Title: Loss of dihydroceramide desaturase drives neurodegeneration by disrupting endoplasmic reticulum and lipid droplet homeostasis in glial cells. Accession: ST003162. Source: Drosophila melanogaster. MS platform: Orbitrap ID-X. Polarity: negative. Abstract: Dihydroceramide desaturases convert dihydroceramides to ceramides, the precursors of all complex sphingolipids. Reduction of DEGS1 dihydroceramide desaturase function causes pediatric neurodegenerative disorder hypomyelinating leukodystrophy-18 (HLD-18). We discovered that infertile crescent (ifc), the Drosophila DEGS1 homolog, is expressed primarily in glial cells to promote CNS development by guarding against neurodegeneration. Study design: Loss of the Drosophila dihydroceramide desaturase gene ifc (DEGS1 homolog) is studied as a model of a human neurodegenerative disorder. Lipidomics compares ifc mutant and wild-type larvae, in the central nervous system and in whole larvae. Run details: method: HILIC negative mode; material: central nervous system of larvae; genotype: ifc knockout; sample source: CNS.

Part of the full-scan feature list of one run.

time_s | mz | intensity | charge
137 | 154.947 | 5.7e3 | -
137 | 142.917 | 5.1e3 | -
137 | 132.057 | 2.7e3 | -
137 | 103.015 | 2.5e3 | -
137 | 86.025 | 2.0e3 | -
137 | 96.045 | 1.8e3 | -
138 | 80.916 | 1.1e4 | -
138 | 129.019 | 8.9e3 | -
138 | 102.056 | 5.3e3 | -
138 | 123.056 | 2.8e3 | -
138 | 167.851 | 2.1e3 | -
140 | 101.024 | 5.2e3 | -
140 | 140.919 | 4.7e3 | -
140 | 115.040 | 4.2e3 | -
140 | 254.882 | 3.8e3 | -
140 | 154.087 | 3.4e3 | -
140 | 94.013 | 3.4e3 | -
140 | 154.026 | 2.7e3 | -
140 | 118.927 | 2.6e3 | -
140 | 110.036 | 2.1e3 | -
140 | 155.071 | 2.0e3 | -
142 | 157.123 | 1.3e4 | -
142 | 85.029 | 1.2e4 | -
142 | 172.958 | 6.8e3 | -
142 | 187.097 | 5.5e3 | -
142 | 235.954 | 5.2e3 | -
142 | 336.899 | 5.0e3 | 1
142 | 171.139 | 4.7e3 | -
142 | 105.046 | 3.9e3 | -
142 | 155.046 | 3.5e3 | -
142 | 252.884 | 3.1e3 | -
142 | 99.045 | 3.0e3 | -
142 | 159.066 | 2.8e3 | -
142 | 74.991 | 2.8e3 | -
142 | 122.025 | 2.5e3 | -
142 | 169.850 | 2.4e3 | -
142 | 178.844 | 2.3e3 | -
142 | 181.014 | 1.9e3 | -
142 | 162.067 | 1.8e3 | -
144 | 99.926 | 2.0e4 | -
144 | 130.931 | 2.0e4 | -
144 | 74.025 | 2.0e4 | -
144 | 95.980 | 1.9e4 | -
144 | 227.202 | 9.5e3 | -
144 | 136.943 | 9.1e3 | -
144 | 148.040 | 7.3e3 | -
144 | 154.947 | 7.2e3 | -
144 | 272.884 | 6.8e3 | -
144 | 101.061 | 6.0e3 | -
144 | 169.098 | 5.7e3 | -
144 | 114.056 | 5.5e3 | -
144 | 129.056 | 5.4e3 | -
144 | 195.906 | 5.1e3 | -
144 | 117.019 | 4.7e3 | -
144 | 118.041 | 4.5e3 | -
144 | 102.020 | 4.5e3 | -
144 | 135.045 | 4.3e3 | -
144 | 93.019 | 4.3e3 | -
144 | 269.213 | 3.9e3 | -
144 | 162.031 | 3.5e3 | -
144 | 336.328 | 3.1e3 | -
144 | 164.072 | 2.9e3 | -
144 | 158.036 | 2.9e3 | -
144 | 157.087 | 2.8e3 | -
144 | 112.040 | 2.4e3 | -
144 | 199.097 | 2.1e3 | -
144 | 180.842 | 2.0e3 | -
144 | 298.914 | 1.8e3 | -
146 | 117.929 | 1.3e4 | -
146 | 96.977 | 1.2e4 | -
146 | 80.965 | 1.1e4 | -
146 | 106.041 | 8.8e3 | -
146 | 85.004 | 5.3e3 | -
146 | 123.902 | 4.6e3 | -
146 | 127.051 | 3.6e3 | -
146 | 99.925 | 3.1e3 | -
146 | 94.030 | 2.9e3 | -
146 | 100.040 | 2.6e3 | -
146 | 92.034 | 2.3e3 | -
146 | 196.073 | 1.9e3 | -
148 | 108.020 | 3.8e3 | -
148 | 71.014 | 2.2e3 | -
148 | 113.061 | 2.0e3 | -
148 | 100.926 | 1.8e3 | -
150 | 162.982 | 4.2e3 | -
150 | 81.046 | 3.6e3 | -
150 | 123.056 | 2.6e3 | -
150 | 185.155 | 2.3e3 | -
151 | 134.893 | 1.6e4 | -
151 | 194.903 | 6.2e3 | -
151 | 117.019 | 5.8e3 | -
151 | 98.966 | 5.0e3 | -
151 | 124.040 | 2.9e3 | -
151 | 132.900 | 2.9e3 | -
151 | 130.051 | 2.7e3 | -
151 | 134.036 | 2.4e3 | -
151 | 156.041 | 2.3e3 | -
151 | 74.991 | 2.3e3 | -
151 | 185.118 | 2.2e3 | -
151 | 117.030 | 2.0e3 | -
151 | 192.911 | 2.0e3 | -
151 | 281.243 | 1.9e3 | -
151 | 146.036 | 1.9e3 | -
153 | 137.891 | 3.7e3 | -
153 | 134.864 | 2.6e3 | -
155 | 196.065 | 1.2e4 | -
155 | 91.040 | 1.0e4 | -
155 | 141.030 | 4.9e3 | -
155 | 125.900 | 4.2e3 | -
155 | 302.067 | 2.6e3 | -
157 | 98.967 | 2.1e4 | -
157 | 111.020 | 7.1e3 | -
157 | 148.040 | 6.5e3 | -
157 | 155.046 | 5.4e3 | -
157 | 134.045 | 4.6e3 | -
157 | 156.041 | 4.2e3 | -
157 | 129.092 | 2.9e3 | -
157 | 93.019 | 2.8e3 | -
157 | 119.947 | 2.6e3 | -
157 | 115.051 | 2.2e3 | -
157 | 172.958 | 2.2e3 | -
159 | 136.890 | 1.2e4 | -
159 | 132.900 | 1.0e4 | -
159 | 187.098 | 6.0e3 | -
159 | 167.837 | 5.6e3 | -
159 | 130.957 | 5.1e3 | -
159 | 170.997 | 4.7e3 | -
159 | 169.834 | 4.7e3 | -
159 | 111.056 | 3.8e3 | -
159 | 115.076 | 3.8e3 | -
159 | 154.026 | 3.7e3 | -
159 | 135.893 | 3.3e3 | -
159 | 144.020 | 3.1e3 | -
159 | 150.056 | 2.8e3 | -
159 | 117.056 | 2.6e3 | -
159 | 171.832 | 2.4e3 | -
159 | 112.040 | 2.2e3 | -
161 | 135.895 | 2.3e4 | 1
161 | 173.495 | 6.5e3 | -
161 | 118.051 | 6.0e3 | -
161 | 109.041 | 5.4e3 | -
161 | 232.925 | 5.2e3 | -
161 | 142.041 | 4.1e3 | -
161 | 311.912 | 4.1e3 | -
161 | 130.051 | 3.7e3 | -
161 | 162.031 | 3.7e3 | -
161 | 122.036 | 3.7e3 | -
161 | 115.040 | 3.3e3 | -
161 | 136.863 | 2.9e3 | -
161 | 125.899 | 2.6e3 | -
161 | 144.030 | 2.1e3 | -
161 | 99.009 | 2.1e3 | -
161 | 161.046 | 2.1e3 | -
161 | 146.025 | 2.1e3 | -
161 | 127.040 | 2.0e3 | -
161 | 149.046 | 1.8e3 | -
161 | 167.046 | 1.8e3 | -
163 | 136.051 | 6.2e3 | -
163 | 133.041 | 6.0e3 | -
163 | 173.045 | 3.5e3 | -
163 | 209.934 | 3.5e3 | -
163 | 129.092 | 2.8e3 | -
163 | 153.007 | 2.4e3 | -
163 | 120.020 | 2.2e3 | -
163 | 329.153 | 2.0e3 | -
163 | 277.932 | 1.9e3 | -
164 | 312.909 | 1.6e4 | 1
164 | 210.932 | 1.6e4 | -
164 | 169.098 | 7.3e3 | -
164 | 159.031 | 6.5e3 | -
164 | 142.051 | 5.4e3 | -
164 | 109.942 | 4.8e3 | -
164 | 110.940 | 4.6e3 | -
164 | 118.041 | 4.5e3 | -
164 | 171.103 | 4.3e3 | -
164 | 119.947 | 4.3e3 | -
164 | 286.912 | 3.8e3 | -
164 | 132.954 | 3.8e3 | -
164 | 440.873 | 3.6e3 | -
164 | 158.047 | 2.8e3 | -
164 | 96.985 | 2.6e3 | -
164 | 111.937 | 2.3e3 | -
164 | 127.051 | 2.3e3 | -
164 | 236.106 | 2.3e3 | -
164 | 225.026 | 2.2e3 | -
164 | 123.056 | 2.0e3 | -
164 | 439.877 | 2.0e3 | -
166 | 130.957 | 1.1e4 | -
166 | 258.921 | 9.4e3 | -
166 | 156.041 | 8.8e3 | -
166 | 187.097 | 8.3e3 | -
166 | 137.035 | 6.2e3 | -
166 | 125.036 | 5.5e3 | -
166 | 85.004 | 5.4e3 | -
166 | 132.020 | 4.7e3 | -
166 | 173.009 | 3.7e3 | -
166 | 124.040 | 2.8e3 | -
166 | 434.893 | 2.4e3 | -
166 | 149.035 | 2.1e3 | -
166 | 127.015 | 2.1e3 | -
166 | 259.921 | 1.9e3 | -
166 | 190.002 | 1.8e3 | -
166 | 178.054 | 1.8e3 | -
168 | 134.892 | 4.6e3 | -
168 | 144.057 | 3.3e3 | -
168 | 146.046 | 3.3e3 | -
168 | 172.028 | 3.1e3 | -
168 | 130.996 | 3.0e3 | -
168 | 134.036 | 2.5e3 | -
168 | 185.155 | 2.4e3 | -
168 | 187.072 | 2.2e3 | -
168 | 159.041 | 2.2e3 | -
170 | 94.925 | 2.0e4 | -
170 | 138.031 | 1.6e4 | -
170 | 248.054 | 1.4e4 | 1
170 | 276.932 | 1.3e4 | -
170 | 243.062 | 1.2e4 | -
170 | 329.923 | 7.6e3 | -
170 | 92.927 | 6.0e3 | -
170 | 110.025 | 5.7e3 | -
170 | 275.935 | 4.8e3 | -
170 | 128.999 | 4.4e3 | -
170 | 132.954 | 3.7e3 | -
170 | 306.058 | 3.4e3 | -
170 | 96.922 | 3.1e3 | -
170 | 129.038 | 2.5e3 | -
170 | 329.153 | 2.4e3 | -
170 | 87.972 | 2.1e3 | -
170 | 339.927 | 1.9e3 | -
170 | 304.016 | 1.9e3 | -
170 | 245.103 | 1.8e3 | -
172 | 332.916 | 1.1e4 | 1
172 | 417.181 | 2.6e3 | -
172 | 122.025 | 2.4e3 | -
172 | 160.051 | 1.9e3 | -
172 | 380.906 | 1.9e3 | -
172 | 356.916 | 1.8e3 | -
174 | 135.031 | 2.0e4 | -
174 | 169.098 | 1.1e4 | 1
174 | 331.919 | 7.2e3 | -
174 | 97.040 | 5.6e3 | -
174 | 129.056 | 4.8e3 | -
174 | 125.900 | 4.4e3 | -
174 | 157.077 | 3.5e3 | -
174 | 205.075 | 2.9e3 | -
174 | 93.035 | 2.2e3 | -
174 | 661.530 | 1.8e3 | -
174 | 108.902 | 1.8e3 | -
175 | 92.025 | 2.0e4 | -
175 | 98.966 | 1.5e4 | -
175 | 136.890 | 7.6e3 | -
175 | 143.035 | 5.8e3 | -
175 | 136.051 | 4.8e3 | -
175 | 162.982 | 4.7e3 | -
175 | 142.051 | 4.6e3 | -
175 | 109.942 | 4.4e3 | -
175 | 102.020 | 4.3e3 | -
175 | 171.139 | 3.6e3 | -
175 | 142.973 | 3.4e3 | -
175 | 130.051 | 3.2e3 | -
175 | 257.925 | 2.5e3 | -
175 | 145.050 | 2.5e3 | -
175 | 74.940 | 2.2e3 | -
175 | 118.030 | 2.0e3 | -
175 | 138.032 | 1.9e3 | -
175 | 254.939 | 1.8e3 | -
177 | 171.008 | 9.3e3 | -
177 | 140.976 | 5.1e3 | -
177 | 154.026 | 3.0e3 | -
177 | 146.046 | 3.0e3 | -
177 | 173.005 | 2.8e3 | -
177 | 93.019 | 2.6e3 | -
177 | 144.020 | 2.6e3 | -
179 | 219.078 | 7.1e3 | -
179 | 157.077 | 6.4e3 | -
179 | 135.029 | 5.9e3 | -
179 | 89.970 | 4.1e3 | -
179 | 125.946 | 2.2e3 | -
179 | 195.976 | 1.9e3 | -
179 | 127.897 | 1.8e3 | -
181 | 133.041 | 6.0e3 | -
181 | 112.004 | 4.6e3 | -
181 | 142.041 | 3.5e3 | -
181 | 136.893 | 2.1e3 | -
183 | 121.029 | 6.6e3 | -
183 | 142.973 | 6.1e3 | -
183 | 132.020 | 4.6e3 | -
183 | 88.004 | 3.4e3 | -
183 | 123.949 | 3.1e3 | -
183 | 102.056 | 2.8e3 | -
183 | 146.036 | 2.5e3 | -
183 | 210.983 | 2.3e3 | -
185 | 162.982 | 4.5e3 | -
185 | 144.057 | 2.7e3 | -
185 | 68.996 | 1.9e3 | -
187 | 89.970 | 5.1e3 | -
187 | 85.004 | 4.5e3 | -
187 | 72.942 | 4.2e3 | -
187 | 164.072 | 3.5e3 | -
187 | 105.046 | 2.3e3 | -
187 | 74.940 | 2.2e3 | -
187 | 80.975 | 2.1e3 | -
187 | 129.039 | 2.1e3 | -
187 | 134.036 | 1.9e3 | -
189 | 142.973 | 5.2e3 | -
189 | 144.020 | 2.7e3 | -
190 | 134.047 | 7.9e3 | -
190 | 283.259 | 7.5e3 | -
190 | 96.009 | 6.2e3 | -
190 | 142.051 | 4.3e3 | -
190 | 171.103 | 2.8e3 | -
192 | 162.982 | 5.3e3 | -
192 | 112.004 | 4.2e3 | -
192 | 154.018 | 3.7e3 | -
192 | 114.056 | 3.1e3 | -
192 | 132.900 | 2.7e3 | -
192 | 119.035 | 2.6e3 | -
192 | 105.019 | 1.9e3 | -
192 | 164.012 | 1.8e3 | -
194 | 109.942 | 3.2e3 | -
194 | 185.082 | 2.3e3 | -
194 | 99.045 | 1.9e3 | -
196 | 91.030 | 2.4e4 | -
196 | 205.075 | 3.6e3 | -
196 | 118.041 | 3.2e3 | -
196 | 123.056 | 1.9e3 | -
198 | 142.973 | 5.7e3 | -
198 | 101.061 | 3.5e3 | -
198 | 132.954 | 3.3e3 | -
198 | 132.057 | 2.9e3 | -
198 | 172.028 | 2.7e3 | -
198 | 150.056 | 2.3e3 | -
198 | 168.034 | 1.8e3 | -
198 | 134.036 | 1.8e3 | -
200 | 143.035 | 5.7e3 | -
200 | 95.025 | 5.0e3 | -
200 | 82.030 | 4.8e3 | -
200 | 125.900 | 4.4e3 | -
200 | 151.025 | 4.2e3 | -
200 | 129.056 | 4.0e3 | -
200 | 110.940 | 3.0e3 | -
200 | 84.020 | 2.4e3 | -
200 | 123.949 | 2.1e3 | -
200 | 137.892 | 2.1e3 | -
200 | 94.030 | 2.0e3 | -
200 | 104.025 | 2.0e3 | -
200 | 105.046 | 2.0e3 | -
200 | 93.019 | 1.9e3 | -
202 | 200.048 | 1.2e4 | 1
202 | 133.041 | 5.6e3 | -
202 | 136.052 | 5.2e3 | -
202 | 142.051 | 5.0e3 | -
202 | 132.020 | 4.8e3 | -
202 | 162.982 | 4.8e3 | -
202 | 147.045 | 3.2e3 | -
202 | 210.983 | 2.4e3 | -
202 | 132.030 | 2.2e3 | -
202 | 158.082 | 2.0e3 | -
204 | 255.229 | 1.3e4 | -
204 | 208.986 | 6.3e3 | -
204 | 155.046 | 6.2e3 | -
204 | 128.999 | 3.9e3 | -
204 | 94.924 | 3.5e3 | -
204 | 120.057 | 3.4e3 | -
204 | 96.922 | 2.8e3 | -
204 | 97.973 | 2.1e3 | -
204 | 134.061 | 2.0e3 | -
204 | 135.020 | 1.9e3 | -
204 | 185.082 | 1.8e3 | -
206 | 200.048 | 1.7e4 | 1
206 | 198.954 | 1.4e4 | -
206 | 151.026 | 1.3e4 | -
206 | 92.025 | 1.2e4 | -
206 | 156.041 | 9.7e3 | -
206 | 85.004 | 4.5e3 | -
206 | 89.970 | 3.9e3 | -
206 | 129.039 | 3.2e3 | -
206 | 108.020 | 3.0e3 | -
206 | 111.056 | 2.9e3 | -
206 | 247.061 | 2.8e3 | -
206 | 109.942 | 2.6e3 | -
207 | 164.069 | 1.4e4 | -
207 | 126.903 | 9.0e3 | -
207 | 147.030 | 4.3e3 | -
207 | 122.036 | 3.3e3 | -
207 | 170.997 | 3.1e3 | -
207 | 119.035 | 2.9e3 | -
207 | 145.050 | 2.6e3 | -
207 | 172.028 | 2.5e3 | -
207 | 134.036 | 2.3e3 | -
207 | 105.019 | 2.1e3 | -
207 | 142.998 | 1.8e3 | -
209 | 134.866 | 1.0e4 | -
209 | 290.776 | 7.9e3 | -
209 | 252.942 | 5.2e3 | -
209 | 117.019 | 4.8e3 | -
209 | 197.958 | 3.7e3 | -
209 | 146.046 | 3.5e3 | -
209 | 109.041 | 3.3e3 | -
209 | 164.012 | 2.5e3 | -
